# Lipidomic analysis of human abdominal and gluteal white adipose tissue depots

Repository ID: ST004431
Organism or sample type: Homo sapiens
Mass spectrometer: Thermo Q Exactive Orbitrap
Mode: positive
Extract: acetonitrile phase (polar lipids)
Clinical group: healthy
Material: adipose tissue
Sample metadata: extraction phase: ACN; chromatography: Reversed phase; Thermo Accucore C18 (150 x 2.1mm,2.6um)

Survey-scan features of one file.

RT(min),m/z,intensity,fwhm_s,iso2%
31.80,295.2127,6.7e4,66,-
31.80,359.8593,6.7e4,21,-
31.80,523.4733,6.4e4,32,-
31.80,271.1158,6.2e4,26,-
31.80,504.3213,5.8e4,24,-
31.84,483.4098,1.4e5,1313,-
31.84,336.3114,1.3e5,851,-
31.84,557.4461,9.4e4,528,-
31.84,575.8484,8.5e4,228,-
31.84,476.9052,5.8e4,29,-
31.88,478.8449,4.2e5,504,-
31.88,505.8642,2.8e5,960,-
31.88,548.8295,2.7e5,329,-
31.88,453.3264,2.0e5,862,-
31.88,536.1669,1.4e5,528,-
31.88,253.1805,1.4e5,462,-
31.88,371.1020,9.6e4,675,-
31.88,773.2758,9.0e4,170,-
31.88,369.2639,7.8e4,21,-
31.88,660.2921,6.6e4,156,-
31.88,724.6104,6.5e4,21,-
31.88,313.1627,6.1e4,19,-
31.93,410.8572,5.2e5,555,-
31.93,391.1080,1.8e5,539,-
31.93,268.1995,1.3e5,1262,-
31.93,619.3534,9.3e4,435,-
31.93,643.8362,7.3e4,66,-
31.93,537.3959,6.5e4,32,-
31.93,638.3101,6.4e4,11,-
31.93,315.1791,6.3e4,37,-
31.97,396.3678,2.1e5,867,-
31.97,261.0774,1.9e5,347,-
31.97,265.1805,1.5e5,1367,-
31.97,305.1733,7.4e4,355,-
31.97,281.2117,6.8e4,98,-
31.97,350.0641,6.8e4,29,-
31.97,601.4720,6.6e4,64,-
31.97,282.2799,6.3e4,21,-
32.02,267.1725,1.6e5,1174,-
32.02,319.2252,8.7e4,659,-
32.02,665.4619,7.7e4,40,-
32.02,341.2685,6.3e4,27,-
32.06,818.7824,1.9e5,228,-
32.06,522.3861,9.8e4,358,-
32.06,683.6026,8.2e4,45,-
32.06,648.4639,8.1e4,45,-
32.06,356.3892,6.4e4,42,-
32.11,682.8074,3.0e5,281,-
32.11,752.7920,1.7e5,231,-
32.11,513.4202,1.0e5,873,-
32.11,904.7627,8.0e4,29,-
32.11,464.3593,7.6e4,11,-
32.11,546.9158,6.9e4,125,-
32.11,655.5720,6.6e4,45,-
32.15,309.2054,2.3e5,1243,-
32.15,644.4954,1.2e5,918,-
32.15,693.8383,1.1e5,101,-
32.15,420.9690,1.0e5,292,-
32.15,325.2008,7.7e4,598,-
32.15,638.5731,7.1e4,72,-
32.15,659.5144,6.8e4,85,-
32.19,394.3025,2.4e5,1147,-
32.19,886.7694,1.7e5,175,-
32.19,907.7800,9.2e4,85,-
32.19,541.4517,7.4e4,40,-
32.19,306.2433,6.8e4,19,-
32.24,604.7913,1.3e5,390,-
32.24,421.8893,1.1e5,255,-
32.24,956.7551,7.9e4,172,-
32.24,731.8443,6.5e4,21,-
32.24,544.4243,5.7e4,24,-
32.24,395.2780,5.5e4,19,-
32.28,296.2309,7.6e4,710,-
32.28,586.8715,6.9e4,61,-
32.33,469.3940,1.2e5,1246,-
32.33,255.1960,7.7e4,159,-
32.33,701.2556,6.6e4,27,-
32.37,628.4994,1.2e5,824,-
32.37,1022.7449,9.8e4,154,-
32.37,427.2461,9.1e4,103,-
32.37,549.4885,8.2e4,122,-
32.37,353.2308,7.6e4,236,-
32.37,559.5171,7.0e4,16,-
32.37,846.4860,6.6e4,27,-
32.42,354.8951,3.8e5,294,-
32.42,641.8390,2.2e5,308,-
32.42,429.2620,1.7e5,390,-
32.42,913.7880,9.4e4,218,-
32.42,263.0821,7.8e4,21,-
32.42,518.8845,7.5e4,154,-
32.42,874.7874,7.3e4,29,-
32.42,283.1528,6.7e4,11,-
32.42,436.8595,6.7e4,27,-
32.46,267.1583,9.8e4,801,-
32.46,981.7755,7.8e4,80,-
32.50,437.8762,3.4e5,1079,-
32.50,349.0608,2.6e5,648,-
32.50,573.8515,2.5e5,316,-
32.50,709.8264,1.8e5,244,-
32.50,659.2887,1.7e5,361,-
